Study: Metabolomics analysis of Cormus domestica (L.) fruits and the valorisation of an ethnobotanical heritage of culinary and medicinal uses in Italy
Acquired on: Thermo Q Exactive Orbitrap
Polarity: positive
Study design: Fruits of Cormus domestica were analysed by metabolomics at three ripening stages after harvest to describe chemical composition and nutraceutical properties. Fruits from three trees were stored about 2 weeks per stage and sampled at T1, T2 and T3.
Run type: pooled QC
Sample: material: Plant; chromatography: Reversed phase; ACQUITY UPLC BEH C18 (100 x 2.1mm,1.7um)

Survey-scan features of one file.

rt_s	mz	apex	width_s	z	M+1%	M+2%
41	222.061	1.6e7	4	1	11	-
41	227.016	1.1e7	3	1	7	-
41	209.102	2.7e7	16	1	9	2
42	162.058	1.6e7	5	-	-	-
42	139.002	1.6e7	6	-	-	-
42	127.039	1.3e8	2	-	-	-
42	85.028	9.4e7	4	-	-	-
42	215.016	8.1e7	6	1	7	2
42	210.061	4.7e7	7	1	7	2
42	129.018	2.7e7	7	1	6	-
42	175.023	1.3e7	8	-	-	-
42	282.279	2.0e7	10	1	20	-
42	147.029	1.5e7	6	1	6	-
45	162.058	1.1e7	3	-	-	-
50	115.039	1.3e7	2	-	-	-
53	127.039	8.1e7	3	-	-	-
53	115.039	1.2e7	9	-	-	-
54	268.104	1.2e7	7	1	11	-
55	85.028	5.2e7	3	-	-	-
56	171.026	3.0e7	5	1	5	6
57	127.039	7.3e7	2	-	-	-
57	132.102	4.1e7	2	-	-	-
59	145.049	4.6e7	3	-	-	-
60	85.028	4.7e7	5	-	-	-
61	189.076	1.6e7	12	1	9	7
61	229.068	1.7e7	9	-	-	-
61	127.039	6.4e7	3	-	-	-
61	145.049	4.9e7	3	-	-	-
62	85.028	4.3e7	1	-	-	-
62	132.102	4.5e7	2	-	-	-
62	73.065	3.0e7	8	1	5	-
63	113.057	2.3e7	8	1	4	-
63	155.083	1.2e7	7	-	-	-
64	127.039	6.0e7	12	-	-	-
64	175.028	1.1e7	9	-	-	-
64	132.102	9.0e7	8	1	7	-
66	85.028	4.4e7	6	-	-	-
67	145.049	4.4e7	11	-	-	-
67	315.105	2.0e7	7	1	13	2
67	131.070	1.4e7	9	1	7	-
71	85.028	3.7e7	3	-	-	-
71	169.047	1.0e7	5	1	7	-
76	127.039	4.9e7	3	-	-	-
77	145.049	3.4e7	7	-	-	-
78	275.110	1.8e7	11	1	11	2
80	127.039	4.5e7	3	-	-	-
82	131.034	1.6e7	16	1	6	-
85	273.058	1.7e7	16	1	10	2
88	85.028	2.7e7	6	-	-	-
89	122.096	3.3e7	24	-	-	-
91	122.096	5.1e7	2	-	-	-
91	127.039	3.9e7	3	-	-	-
91	145.049	2.7e7	8	-	-	-
92	122.096	6.1e7	2	-	-	-
94	127.039	3.8e7	8	-	-	-
94	85.028	2.5e7	8	-	-	-
102	127.039	3.5e7	9	-	-	-
102	145.049	2.5e7	6	-	-	-
102	85.028	2.4e7	5	-	-	-
109	85.028	2.0e7	4	-	-	-
112	127.039	3.1e7	15	-	-	-
112	85.028	2.0e7	3	-	-	-
115	145.049	2.1e7	9	-	-	-
115	85.028	1.9e7	1	-	-	-
118	166.086	2.8e7	10	1	10	-
124	145.049	1.9e7	1	-	-	-
126	145.049	2.1e7	3	-	-	-
132	127.039	2.7e7	81	-	-	-
149	185.042	4.1e7	10	-	-	-
165	163.039	3.3e7	5	-	-	-
168	163.039	2.2e8	2	-	-	-
168	152.107	1.1e7	8	-	-	-
170	163.039	2.5e8	4	-	-	-
170	353.086	1.5e7	11	1	17	20
175	163.039	4.1e8	4	1	9	-
175	355.102	3.4e8	9	1	17	3
175	195.065	3.9e7	10	1	11	1
175	181.049	2.0e7	9	1	9	-
175	400.160	1.1e7	3	1	20	4
176	377.084	5.5e7	11	1	18	3
176	731.179	1.4e7	10	1	37	11
176	135.044	1.3e7	9	1	10	-
184	203.052	3.2e7	86	1	7	-
187	181.083	1.6e7	5	1	9	-
190	169.086	1.9e7	5	1	11	-
190	209.078	1.9e7	5	1	10	-
191	145.049	1.3e7	119	-	-	-
193	205.097	6.3e7	5	1	12	-
193	188.071	3.3e7	5	1	11	-
199	197.078	1.4e7	4	1	9	-
199	127.112	1.4e7	7	1	9	-
200	155.154	1.2e7	5	1	10	-
202	185.115	4.9e7	6	1	8	-
202	145.122	2.1e7	5	1	9	-
202	109.101	1.7e7	5	1	9	-
202	163.133	1.3e7	6	1	9	-
205	114.091	2.2e7	4	1	7	-
207	147.044	1.3e7	1	-	-	-
209	130.159	2.3e7	32	-	-	-
209	147.044	2.2e7	2	-	-	-
